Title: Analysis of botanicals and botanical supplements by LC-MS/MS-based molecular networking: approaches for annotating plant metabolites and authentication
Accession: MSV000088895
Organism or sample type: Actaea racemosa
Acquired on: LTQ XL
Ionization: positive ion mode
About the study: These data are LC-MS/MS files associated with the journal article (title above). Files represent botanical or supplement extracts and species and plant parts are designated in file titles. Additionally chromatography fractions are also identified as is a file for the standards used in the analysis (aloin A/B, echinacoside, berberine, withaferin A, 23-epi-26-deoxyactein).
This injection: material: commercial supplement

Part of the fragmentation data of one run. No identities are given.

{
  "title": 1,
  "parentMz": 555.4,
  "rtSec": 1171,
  "MZ": [309.4, 337.4, 361.1, 362.1, 391.8, 393.2, 465.3, 473.4, 486.9, 495.4, 497.2, 509.2, 510.4, 517.0, 519.0, 523.1, 524.2, 525.3, 536.4, 537.4, 538.4, 555.4],
  "intensity": [120, 89, 999, 205, 145, 93, 154, 95, 96, 221, 90, 358, 93, 162, 414, 382, 97, 405, 100, 388, 281, 93]
}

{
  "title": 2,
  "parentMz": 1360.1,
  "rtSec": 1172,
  "MZ": [603.8, 843.0, 1142.9, 1197.9, 1236.4, 1238.1, 1244.7, 1254.2, 1266.8, 1301.1, 1316.1, 1318.2, 1320.4, 1330.8, 1336.2, 1337.3, 1339.8, 1343.0, 1343.7, 1345.4, 1346.3, 1349.2],
  "intensity": [291, 281, 118, 208, 215, 151, 194, 116, 366, 273, 306, 222, 312, 371, 842, 316, 214, 390, 449, 999, 224, 582]
}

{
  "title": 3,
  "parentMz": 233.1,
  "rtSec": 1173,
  "MZ": [137.1, 142.8, 147.0, 149.3, 159.1, 160.4, 161.0, 161.9, 173.0, 175.0, 187.0, 188.3, 189.1, 191.0, 201.0, 203.0, 204.7, 214.0, 215.0, 217.1, 218.0, 218.8],
  "intensity": [66, 44, 253, 62, 65, 74, 348, 40, 122, 425, 198, 90, 175, 154, 205, 86, 280, 82, 999, 83, 45, 57]
}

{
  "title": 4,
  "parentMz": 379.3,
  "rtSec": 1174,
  "MZ": [177.1, 198.9, 202.4, 203.1, 211.4, 229.1, 239.0, 251.1, 291.2, 317.2, 319.2, 321.1, 333.2, 335.3, 336.2, 343.2, 344.2, 347.3, 360.6, 361.3, 363.0, 369.6],
  "intensity": [217, 999, 97, 282, 84, 82, 134, 82, 327, 103, 123, 298, 104, 249, 100, 101, 90, 154, 86, 634, 102, 209]
}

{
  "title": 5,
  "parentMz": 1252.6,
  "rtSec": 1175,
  "MZ": [1052.8, 1102.6, 1137.5, 1142.2, 1180.4, 1181.0, 1192.5, 1198.0, 1206.3, 1207.5, 1210.2, 1214.4, 1219.7, 1225.7, 1228.8, 1229.5, 1231.8, 1232.9, 1234.5, 1235.5, 1238.5, 1240.5],
  "intensity": [232, 166, 291, 687, 249, 184, 461, 196, 305, 175, 353, 387, 270, 354, 700, 395, 676, 247, 376, 999, 429, 194]
}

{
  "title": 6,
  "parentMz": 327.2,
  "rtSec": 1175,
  "MZ": [137.1, 138.9, 179.0, 182.0, 195.1, 197.1, 197.9, 211.0, 227.0, 237.0, 239.4, 251.1, 253.1, 267.2, 268.1, 269.2, 280.7, 282.4, 295.2, 308.7, 309.3, 327.2],
  "intensity": [264, 235, 235, 212, 266, 208, 120, 194, 116, 245, 112, 151, 322, 336, 999, 177, 171, 114, 388, 254, 533, 119]
}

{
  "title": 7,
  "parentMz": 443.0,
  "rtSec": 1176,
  "MZ": [215.0, 233.0, 239.1, 251.1, 255.1, 267.1, 313.2, 330.5, 341.1, 369.3, 379.2, 382.2, 383.1, 385.1, 397.1, 404.2, 410.2, 411.2, 412.7, 414.6, 424.9],
  "intensity": [62, 47, 22, 24, 91, 28, 21, 22, 107, 22, 66, 26, 47, 45, 999, 23, 39, 90, 27, 185, 164]
}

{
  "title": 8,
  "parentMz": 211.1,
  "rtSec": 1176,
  "MZ": [80.9, 123.1, 133.0, 139.0, 142.0, 148.9, 151.0, 152.9, 154.8, 165.0, 167.0, 169.0, 175.2, 179.1, 181.0, 182.1, 183.0, 190.1, 193.0, 196.0, 197.1, 203.5],
  "intensity": [172, 190, 127, 537, 148, 141, 278, 251, 258, 190, 178, 213, 154, 385, 249, 139, 284, 182, 999, 331, 171, 232]
}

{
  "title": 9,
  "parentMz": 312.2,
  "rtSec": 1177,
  "MZ": [123.0, 164.3, 181.0, 197.2, 214.8, 237.1, 238.2, 252.0, 253.1, 254.2, 255.1, 256.4, 260.4, 267.1, 276.1, 279.1, 280.2, 283.3, 293.2, 294.2, 295.4, 298.2],
  "intensity": [63, 88, 95, 63, 45, 44, 68, 63, 160, 39, 75, 62, 42, 42, 46, 999, 446, 69, 105, 146, 97, 61]
}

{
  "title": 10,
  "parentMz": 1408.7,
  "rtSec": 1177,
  "MZ": [651.2, 797.2, 1071.6, 1204.5, 1269.4, 1293.7, 1323.6, 1351.5, 1371.2, 1383.7, 1385.6, 1389.1, 1392.1, 1393.0, 1394.0, 1395.8],
  "intensity": [47, 45, 30, 622, 150, 99, 32, 368, 295, 529, 133, 999, 217, 348, 297, 397]
}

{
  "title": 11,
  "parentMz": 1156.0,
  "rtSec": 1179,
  "MZ": [762.6, 882.4, 922.3, 926.9, 968.9, 1020.1, 1086.7, 1100.4, 1105.7, 1106.3, 1118.7, 1126.2, 1129.5, 1135.4, 1136.6, 1138.9, 1141.6, 1144.0, 1145.9, 1147.0, 1148.4, 1149.2],
  "intensity": [265, 271, 319, 521, 528, 302, 255, 348, 269, 379, 490, 999, 691, 819, 458, 850, 938, 419, 280, 370, 527, 361]
}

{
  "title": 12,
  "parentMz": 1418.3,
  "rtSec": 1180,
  "MZ": [882.1, 1014.9, 1053.6, 1141.2, 1240.1, 1263.5, 1294.1, 1329.2, 1367.6, 1369.7, 1374.2, 1378.9, 1380.4, 1387.6, 1391.9, 1394.3, 1396.3, 1398.6, 1400.5, 1406.6, 1408.9, 1418.1],
  "intensity": [80, 286, 90, 88, 304, 82, 262, 149, 675, 190, 273, 433, 409, 469, 520, 569, 125, 107, 431, 999, 347, 143]
}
